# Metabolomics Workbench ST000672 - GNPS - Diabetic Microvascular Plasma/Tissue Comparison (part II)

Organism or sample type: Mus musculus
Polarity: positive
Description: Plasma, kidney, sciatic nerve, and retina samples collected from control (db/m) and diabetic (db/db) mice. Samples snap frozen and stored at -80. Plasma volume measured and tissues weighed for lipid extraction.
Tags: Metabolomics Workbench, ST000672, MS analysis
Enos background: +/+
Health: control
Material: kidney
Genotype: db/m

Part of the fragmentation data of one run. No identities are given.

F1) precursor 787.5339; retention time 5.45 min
646.489 <100>
602.519 <57>
601.516 <20>
184.074 <9>
645.485 <7>

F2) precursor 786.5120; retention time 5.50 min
786.509 <100>
645.485 <84>
601.515 <33>
184.073 <5>

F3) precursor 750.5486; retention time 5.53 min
750.542 <100>
184.074 <17>
577.512 <11>
575.497 <4>
692.561 <3>
578.526 <3>
578.508 <2>
609.468 <2>
496.342 <2>
576.499 <2>
609.507 <2>
748.156 <1>
733.509 <1>
313.265 <1>
652.493 <1>
565.524 <1>
360.191 <1>

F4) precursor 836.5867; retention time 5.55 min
836.579 <100>
778.532 <42>
184.073 <18>
651.527 <11>
695.493 <10>
818.598 <9>

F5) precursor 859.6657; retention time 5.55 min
859.656 <100>
184.074 <17>
801.571 <7>
841.554 <6>
625.516 <6>
623.506 <5>
623.485 <4>
800.504 <2>
842.507 <2>
799.497 <2>
599.494 <2>
469.330 <2>
283.018 <2>
674.533 <1>
777.542 <1>
800.479 <1>
413.261 <1>
841.990 <1>
842.575 <1>
624.499 <1>
718.486 <1>
841.667 <1>
676.497 <1>
825.614 <1>
800.559 <1>
577.529 <1>
676.466 <1>
842.542 <1>
824.557 <1>
824.595 <1>
851.020 <1>
624.535 <1>
676.529 <1>
577.505 <1>
185.075 <1>
841.635 <1>

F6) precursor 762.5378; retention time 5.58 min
621.485 <100>
184.074 <20>
337.273 <5>
577.516 <4>

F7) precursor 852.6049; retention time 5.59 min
852.598 <100>
834.593 <20>
184.073 <19>
597.482 <7>
818.596 <6>
738.505 <3>
766.533 <1>
806.569 <1>
816.582 <1>
793.477 <1>
185.075 <1>
835.566 <1>

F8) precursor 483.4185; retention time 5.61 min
483.416 <100>
466.425 <23>
342.307 <23>
191.183 <15>
465.420 <13>
184.069 <11>
448.411 <10>
229.194 <9>
465.346 <7>
385.275 <6>
385.306 <6>
163.147 <6>
355.321 <6>
81.070 <4>
145.099 <4>
104.110 <2>

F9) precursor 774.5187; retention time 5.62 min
184.074 <100>
589.516 <91>
601.514 <62>
633.479 <32>
599.497 <26>
575.500 <16>
383.260 <12>
579.538 <11>
756.543 <8>
578.541 <7>
757.537 <6>
392.288 <6>
633.517 <6>
772.075 <5>

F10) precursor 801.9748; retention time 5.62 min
184.074 <100>
626.522 <85>
783.536 <74>
767.552 <46>
642.518 <46>
341.304 <42>
603.384 <40>
342.309 <39>
767.519 <30>
768.548 <27>
480.378 <23>
627.510 <23>
784.517 <22>
784.555 <20>
624.512 <20>
765.512 <18>
642.493 <14>
801.969 <13>
479.372 <13>
619.476 <12>
304.178 <12>
743.461 <11>
185.080 <10>
602.367 <10>
625.515 <10>
660.510 <8>
641.493 <8>
343.311 <8>
782.566 <7>
743.487 <7>
643.535 <7>
613.482 <6>
577.526 <6>
752.519 <5>
742.447 <5>
624.485 <5>

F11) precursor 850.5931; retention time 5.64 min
850.582 <100>
832.577 <18>
184.073 <16>
790.564 <3>
792.547 <1>
816.582 <1>
600.504 <1>
847.864 <1>

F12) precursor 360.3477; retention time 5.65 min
163.078 <100>
343.164 <35>
105.034 <28>
360.347 <18>
343.112 <13>
343.204 <12>
156.963 <8>

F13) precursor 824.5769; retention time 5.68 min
824.574 <100>
184.073 <20>
806.563 <17>
790.569 <7>
639.530 <3>
788.549 <3>
629.535 <1>
238.083 <1>
625.516 <1>
764.514 <1>
482.358 <1>
821.948 <1>
766.559 <1>

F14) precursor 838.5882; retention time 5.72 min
653.537 <100>
652.534 <21>
651.531 <13>
780.548 <9>
184.073 <4>

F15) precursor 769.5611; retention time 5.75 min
580.527 <100>
578.518 <38>
184.073 <32>
579.521 <28>
628.529 <19>
752.542 <15>
626.519 <13>
764.543 <9>
751.529 <7>
341.296 <5>
577.515 <5>
751.559 <4>
185.073 <4>
709.584 <3>

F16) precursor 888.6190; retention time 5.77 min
830.563 <100>
628.535 <82>
888.607 <22>
627.530 <15>
184.074 <11>
341.305 <6>
342.310 <4>

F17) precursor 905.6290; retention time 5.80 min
628.535 <100>
627.532 <20>
888.564 <19>
341.304 <4>
342.307 <3>

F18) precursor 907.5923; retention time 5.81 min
630.545 <100>
629.538 <43>
907.594 <38>
628.535 <31>
890.582 <21>
627.532 <6>
765.568 <4>

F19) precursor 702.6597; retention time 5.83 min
184.074 <100>
185.077 <9>
685.556 <7>
684.555 <4>
125.003 <4>

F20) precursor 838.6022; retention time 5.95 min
653.548 <100>
780.551 <42>
184.073 <11>
697.516 <4>

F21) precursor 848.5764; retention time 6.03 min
790.567 <100>
848.586 <87>
184.074 <17>

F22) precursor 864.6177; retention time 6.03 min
806.565 <100>
184.073 <13>

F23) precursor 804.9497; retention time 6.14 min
184.074 <100>
783.557 <28>
785.567 <23>
784.594 <19>
784.562 <16>
621.479 <16>
745.469 <13>
623.503 <13>
783.585 <11>
717.575 <11>
782.577 <9>
185.077 <9>
703.581 <8>
717.597 <7>
786.593 <7>
782.548 <7>
367.188 <6>
785.597 <5>
785.541 <5>
599.512 <4>
802.556 <3>
780.566 <3>
759.391 <3>
759.453 <3>

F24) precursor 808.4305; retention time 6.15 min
184.073 <100>
185.076 <50>
186.078 <25>
805.990 <15>
125.001 <7>

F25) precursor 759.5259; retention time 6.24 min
184.073 <100>
185.075 <41>
757.145 <14>
125.000 <10>
86.098 <3>

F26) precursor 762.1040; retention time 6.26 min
184.073 <100>
185.076 <40>
186.077 <35>
758.565 <10>
187.079 <6>
760.147 <4>
125.000 <4>

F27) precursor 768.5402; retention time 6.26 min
579.532 <100>
627.514 <34>
184.073 <13>
625.506 <11>
751.546 <8>
626.512 <7>
599.505 <6>
759.569 <4>
185.075 <3>

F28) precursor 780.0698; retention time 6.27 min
184.073 <100>
759.570 <42>
758.560 <24>
721.474 <22>
597.485 <18>
760.575 <16>
185.076 <12>
575.507 <7>
624.509 <6>
625.498 <4>
760.539 <4>
623.498 <3>
777.095 <3>

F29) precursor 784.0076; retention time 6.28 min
184.074 <100>
185.077 <19>
125.000 <5>

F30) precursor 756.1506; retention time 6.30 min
184.073 <100>
185.080 <7>
615.543 <6>
754.139 <5>
86.101 <4>
601.505 <3>
125.001 <3>

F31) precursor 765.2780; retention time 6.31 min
624.503 <100>
623.501 <17>

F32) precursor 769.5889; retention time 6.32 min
600.505 <100>
628.525 <34>
184.073 <28>
758.566 <22>
580.535 <21>
599.501 <14>
626.519 <8>
313.273 <7>
170.058 <6>
627.519 <6>
759.565 <5>
314.278 <5>
185.076 <4>
579.536 <3>
721.474 <3>

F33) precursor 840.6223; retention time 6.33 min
655.561 <100>
782.563 <31>
184.073 <6>
699.527 <4>

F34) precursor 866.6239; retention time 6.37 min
866.622 <100>
808.580 <63>
184.073 <16>
681.574 <3>

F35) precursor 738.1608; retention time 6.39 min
184.073 <100>
575.511 <85>
597.479 <74>
597.500 <40>
185.075 <29>
576.489 <20>
623.504 <18>
717.517 <14>
695.473 <12>
718.522 <11>
186.081 <11>
600.500 <10>
313.270 <6>
576.515 <6>
595.487 <5>
117.075 <5>
124.999 <5>
717.487 <5>
695.435 <4>
601.517 <4>
577.512 <4>
187.077 <4>
164.009 <4>

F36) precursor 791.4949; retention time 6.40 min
650.518 <100>
649.517 <12>
184.073 <8>
606.552 <5>

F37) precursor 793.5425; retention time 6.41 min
184.073 <100>
185.075 <40>
791.059 <16>
652.527 <11>
125.000 <9>
86.098 <3>

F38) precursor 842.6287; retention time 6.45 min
784.578 <100>
184.073 <46>
657.565 <25>
659.490 <8>
701.545 <8>
759.577 <7>
656.563 <7>
783.461 <3>

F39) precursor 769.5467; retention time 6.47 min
628.525 <100>
626.517 <24>
184.073 <21>
627.520 <19>
340.292 <5>
185.077 <4>
341.298 <4>
625.513 <3>

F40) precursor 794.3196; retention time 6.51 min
184.073 <100>
185.076 <44>
186.078 <19>
792.057 <12>
125.000 <7>
